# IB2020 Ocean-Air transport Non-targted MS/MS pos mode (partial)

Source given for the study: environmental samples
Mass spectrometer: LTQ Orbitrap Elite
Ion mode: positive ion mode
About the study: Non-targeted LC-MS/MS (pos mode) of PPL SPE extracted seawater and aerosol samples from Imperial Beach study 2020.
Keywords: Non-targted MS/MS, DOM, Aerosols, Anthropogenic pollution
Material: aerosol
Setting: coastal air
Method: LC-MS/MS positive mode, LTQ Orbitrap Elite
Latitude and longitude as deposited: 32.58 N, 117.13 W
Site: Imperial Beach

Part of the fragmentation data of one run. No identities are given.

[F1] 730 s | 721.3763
60.956 1
62.904 1
69.913 1
78.963 1
121.137 1
135.042 1
151.947 1
172.925 1
216.258 1
255.031 1
274.273 1
302.234 1
307.342 1
313.684 1
345.026 1
357.145 1
386.178 1
395.312 1
397.274 8
464.307 1
601.423 3
721.367 100

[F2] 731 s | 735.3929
371.160 1
372.167 1
384.721 1
615.445 2
616.441 1
735.393 100

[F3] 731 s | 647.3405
527.390 4
528.391 1
567.383 1
647.340 100

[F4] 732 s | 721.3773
83.881 6
90.110 5
96.005 5
101.079 5
197.078 8
201.083 5
277.859 6
312.271 7
347.289 6
377.441 5
397.274 100
398.279 7
595.130 6
601.428 20
608.626 5

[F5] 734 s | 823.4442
55.924 1
67.958 1
111.940 1
121.978 1
125.915 2
158.189 1
226.198 1
283.260 2
287.159 1
395.230 1
473.274 1
475.386 1
592.578 1
703.491 2
724.609 2
823.442 100

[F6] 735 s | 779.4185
61.082 1
69.022 1
94.042 1
98.078 1
125.879 1
166.122 1
350.938 1
558.035 1
659.462 2
699.580 1
761.082 1
779.418 100

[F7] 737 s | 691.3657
518.386 1
571.418 4
572.416 1
691.365 100

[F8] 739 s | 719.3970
54.068 2
113.143 2
122.857 2
194.871 3
214.064 2
266.800 2
397.415 2
430.234 2
484.266 2
489.772 2
542.179 2
575.616 2
684.847 2
719.396 100

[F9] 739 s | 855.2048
63.027 5
74.936 5
91.971 5
115.932 5
201.197 4
239.900 5
250.038 4
251.160 5
259.749 4
337.070 5
370.296 4
385.292 5
644.274 4
652.521 4
674.678 4
789.491 4
824.596 5
855.205 100

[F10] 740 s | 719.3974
397.273 1
599.450 3
600.444 1
719.397 100

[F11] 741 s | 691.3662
213.967 1
571.416 3
572.413 1
691.365 100

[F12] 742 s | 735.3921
100.887 1
160.993 1
190.143 1
211.094 1
232.019 1
238.118 1
320.287 1
359.712 1
372.165 1
385.178 1
463.055 1
474.378 1
615.443 2
616.442 1
711.916 1
722.124 1
735.391 100

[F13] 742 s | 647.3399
527.390 4
587.017 1
647.338 100

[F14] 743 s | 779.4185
57.941 1
71.001 1
92.910 1
222.068 1
251.834 1
254.135 1
341.267 1
343.420 1
355.105 1
358.029 1
392.150 1
521.631 1
543.053 1
629.555 1
659.465 2
707.244 1
717.550 1
743.765 1
779.417 100

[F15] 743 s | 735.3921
119.032 1
149.995 1
170.158 1
211.095 1
241.811 1
277.765 1
280.963 1
332.908 1
355.838 1
371.162 1
372.164 1
385.177 1
386.182 1
447.500 1
475.775 1
529.817 1
615.440 2
629.761 1
715.803 1
735.392 100

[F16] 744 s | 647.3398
109.101 1
527.390 3
528.390 1
591.040 1
647.333 100

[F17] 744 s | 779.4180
60.091 1
65.006 1
72.977 1
95.079 1
103.933 1
106.047 1
117.092 1
145.147 1
218.934 1
232.009 1
256.098 1
316.154 1
341.265 1
468.571 1
553.470 1
659.466 2
687.413 1
767.449 1
771.375 1
779.417 100

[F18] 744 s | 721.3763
347.290 2
397.273 44
398.278 4
601.421 2
721.369 100

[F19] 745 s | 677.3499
54.947 1
63.023 1
76.956 1
79.982 1
226.016 1
261.224 1
311.251 1
324.654 1
333.877 1
381.903 1
439.299 1
442.890 1
445.269 1
557.398 3
627.583 1
666.553 1
677.342 100

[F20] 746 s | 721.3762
347.289 6
397.273 100
398.277 6
601.426 8

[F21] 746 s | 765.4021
61.995 1
74.921 1
103.888 1
154.990 1
155.025 1
194.123 2
196.013 1
241.228 1
280.897 3
442.084 2
520.005 1
535.168 1
549.066 1
645.440 2
672.972 1
706.838 1
765.404 100

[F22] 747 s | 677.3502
57.924 1
64.053 1
147.004 1
153.910 1
176.978 1
235.767 1
267.996 1
284.222 1
342.793 1
421.214 1
479.902 1
505.340 1
557.400 4
585.245 1
625.773 1
677.340 100

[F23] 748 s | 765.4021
59.957 1
82.001 1
109.127 1
128.826 1
154.991 4
157.037 1
160.180 1
200.933 1
210.003 1
235.083 1
256.939 4
280.897 2
343.976 1
448.812 1
529.952 1
544.825 1
552.496 1
645.450 2
693.478 2
765.403 100

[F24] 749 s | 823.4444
96.096 2
145.135 2
152.028 2
185.797 2
201.799 2
268.244 2
348.903 2
411.223 2
542.934 2
567.457 2
807.714 2
823.441 100

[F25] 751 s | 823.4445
57.991 2
59.936 2
66.999 2
67.912 2
87.091 2
119.884 2
175.857 2
189.847 2
214.060 3
323.712 2
336.213 3
353.799 2
447.884 2
586.963 2
638.870 3
767.538 2
823.442 100

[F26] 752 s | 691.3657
62.010 1
96.129 1
109.926 1
117.107 1
177.163 1
279.798 1
295.106 1
342.708 1
363.108 1
405.960 1
503.861 1
518.391 1
521.304 1
571.415 3
572.412 1
691.366 100

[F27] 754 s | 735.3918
59.036 1
131.941 1
303.868 1
313.386 1
365.325 1
386.178 1
389.284 1
402.064 1
412.077 1
615.438 2
735.391 100

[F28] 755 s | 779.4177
53.018 1
53.047 1
64.004 1
131.859 1
271.057 1
289.230 1
313.120 1
327.758 1
408.361 1
466.104 1
477.128 1
687.953 1
744.642 1
779.417 100

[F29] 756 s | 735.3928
69.045 1
128.964 1
152.027 1
154.203 1
205.240 1
321.715 1
351.118 1
371.162 1
387.921 1
454.217 1
528.763 1
601.577 1
615.439 3
675.551 1
735.392 100

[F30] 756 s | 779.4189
61.078 1
115.865 1
126.921 1
146.130 1
304.854 1
355.284 2
482.887 1
491.353 1
507.205 1
523.714 1
601.914 1
659.465 2
748.166 2
750.128 1
779.417 100

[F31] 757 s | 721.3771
60.952 1
76.094 1
252.856 2
340.656 1
397.273 15
456.186 1
463.293 2
601.425 4
713.522 1
721.370 100

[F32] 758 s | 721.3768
56.950 8
60.897 7
113.095 8
166.167 11
171.065 8
182.989 7
191.202 8
237.843 7
238.763 7
297.243 8
297.277 23
303.749 8
397.273 100
589.402 8
601.421 15

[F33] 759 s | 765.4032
103.136 2
130.930 2
200.932 3
280.898 4
364.996 2
393.163 2
443.258 2
754.491 2
765.402 100

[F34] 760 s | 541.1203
61.912 2
76.992 3
112.010 3
137.975 3
145.892 3
156.129 3
160.910 3
191.929 3
238.199 3
256.265 4
257.263 5
365.307 3
422.906 3
432.203 3
541.119 100

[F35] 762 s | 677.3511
60.987 1
87.075 1
89.079 1
128.031 2
227.180 1
271.818 1
308.870 1
435.281 9
499.573 1
524.468 2
537.150 1
557.393 3
572.560 2
590.471 6
612.924 1
641.457 2
677.353 100

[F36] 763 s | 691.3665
54.936 1
78.946 1
79.002 1
86.931 1
87.111 1
203.914 1
280.775 1
295.124 1
320.741 1
405.271 2
452.823 1
455.087 1
571.414 3
685.877 1
691.365 100

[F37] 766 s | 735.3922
51.047 1
59.971 1
66.966 1
85.966 1
111.923 1
137.912 1
143.095 1
143.137 1
211.094 2
268.174 1
335.383 1
366.163 1
371.284 1
375.120 1
383.907 1
580.457 1
580.971 1
615.441 2
687.710 1
735.391 100

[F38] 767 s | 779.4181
64.071 2
69.944 2
79.872 2
94.989 2
123.978 2
134.823 2
147.815 2
159.885 2
176.156 2
193.973 2
205.988 2
237.114 2
247.912 2
296.678 3
440.669 2
571.313 2
628.583 2
779.416 100

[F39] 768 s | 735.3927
60.944 1
68.946 1
185.220 1
186.860 2
211.094 3
234.788 1
246.797 1
385.178 2
478.320 2
497.157 1
615.436 2
728.576 2
735.392 100

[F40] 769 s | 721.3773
50.034 2
54.971 2
63.083 2
64.015 2
112.991 2
128.033 2
129.866 2
156.012 2
228.268 2
295.295 2
300.075 2
357.150 2
380.781 2
397.274 18
456.716 2
474.209 2
520.459 2
533.178 2
601.420 2
666.766 2
721.368 100

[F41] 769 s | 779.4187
67.033 2
81.918 2
90.968 3
129.134 2
182.850 2
209.041 2
209.072 2
232.224 2
298.733 2
305.237 2
314.739 2
353.891 2
492.947 2
536.960 2
592.950 2
779.417 100

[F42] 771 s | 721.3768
56.947 2
77.880 2
77.931 2
81.998 2
138.079 2
209.829 2
232.769 2
241.143 2
249.747 2
341.269 2
397.274 18
488.237 2
640.274 2
702.720 3
721.370 100

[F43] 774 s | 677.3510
62.034 2
117.019 2
128.031 2
132.828 2
137.067 2
150.865 2
153.087 2
160.803 2
180.108 2
199.900 2
294.107 2
352.092 2
435.282 11
484.656 2
537.312 4
557.398 4
590.470 3
609.667 2
677.343 100

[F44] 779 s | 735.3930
65.055 2
79.098 2
81.043 2
103.902 2
163.848 2
226.110 2
282.228 2
349.779 3
547.663 2
559.591 2
592.245 2
592.540 2
614.030 2
636.528 2
640.986 2
667.882 2
687.361 2
704.482 2
735.393 100

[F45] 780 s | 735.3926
57.019 2
71.991 2
150.165 2
156.978 2
222.138 2
229.989 2
297.717 2
301.114 2
338.407 3
382.300 2
423.068 2
677.795 2
735.391 100

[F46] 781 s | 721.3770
63.018 2
70.082 2
71.979 3
85.096 2
110.034 2
118.862 2
185.067 2
204.112 3
305.742 2
333.967 2
357.891 2
393.331 3
397.273 24
487.907 3
505.093 3
561.213 2
567.693 2
672.242 2
721.367 100

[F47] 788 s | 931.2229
66.901 4
173.920 6
198.057 4
212.877 4
274.754 4
274.778 4
330.309 4
331.268 4
568.396 4
708.154 4
746.488 4
931.221 100

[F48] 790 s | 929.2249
54.069 4
70.948 4
74.105 4
74.927 4
76.895 4
99.877 5
111.142 4
126.147 4
138.008 5
152.030 5
162.122 4
360.925 5
500.205 5
579.307 5
729.027 5
929.220 100

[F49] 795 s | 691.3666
73.905 2
85.950 2
95.009 2
97.928 2
100.095 2
120.064 2
179.227 2
194.119 2
277.731 2
296.969 2
316.997 2
318.073 2
366.808 2
385.179 4
389.035 2
449.297 12
517.626 2
523.563 2
571.417 3
643.086 2
691.361 100

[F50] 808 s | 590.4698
70.956 4
133.085 6
178.844 3
201.877 4
348.245 17
348.766 4
352.234 4
386.179 10
557.770 3
558.731 4
590.469 100

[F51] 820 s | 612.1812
91.057 43
114.073 10
149.045 9
167.055 28
221.084 9
239.094 54
240.095 16
241.091 24
285.008 21
286.010 8
287.009 14
299.061 38
300.062 17
301.059 29
303.020 12
355.069 57
356.070 36
357.067 100
373.079 11
375.077 18
417.035 8
420.992 19

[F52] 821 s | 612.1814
91.057 44
114.073 10
149.044 10
167.055 30
221.084 9
239.094 59
240.095 18
241.091 26
268.977 9
285.009 22
287.009 15
299.061 39
300.062 16
301.059 35
303.019 14
305.018 10
355.069 63
356.069 36
357.067 100
373.079 10
375.078 19
420.992 20

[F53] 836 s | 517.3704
64.884 4
67.964 3
72.886 3
75.918 3
86.084 3
87.071 3
98.992 3
113.030 3
121.870 4
130.831 3
164.931 3
167.830 3
203.941 3
231.963 5
267.164 3
371.161 16
378.223 17
387.174 9
411.850 3
415.178 7
423.760 3
517.372 100

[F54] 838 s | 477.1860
395.131 6
411.128 16
413.142 8
431.154 48
434.142 3
436.158 5
449.164 100
454.170 27
472.181 18
477.185 5

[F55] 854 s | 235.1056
111.053 15
113.964 2
131.974 2
151.038 50
175.112 2
211.928 2
217.159 2
226.893 3
235.106 100

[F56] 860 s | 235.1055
111.053 17
131.974 2
151.038 46
217.122 1
235.106 100

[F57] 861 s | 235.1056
111.053 17
113.964 2
131.974 2
151.038 48
217.159 2
235.106 100

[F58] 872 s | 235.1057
111.053 17
131.974 2
151.039 47
217.158 2
235.106 100

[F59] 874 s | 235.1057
111.053 16
151.039 49
235.106 100

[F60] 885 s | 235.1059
111.053 17
151.039 46
235.106 100

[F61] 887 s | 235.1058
111.053 16
151.039 45
235.106 100

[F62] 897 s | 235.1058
111.053 16
151.039 48
235.106 100

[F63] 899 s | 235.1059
111.053 15
151.039 47
235.106 100
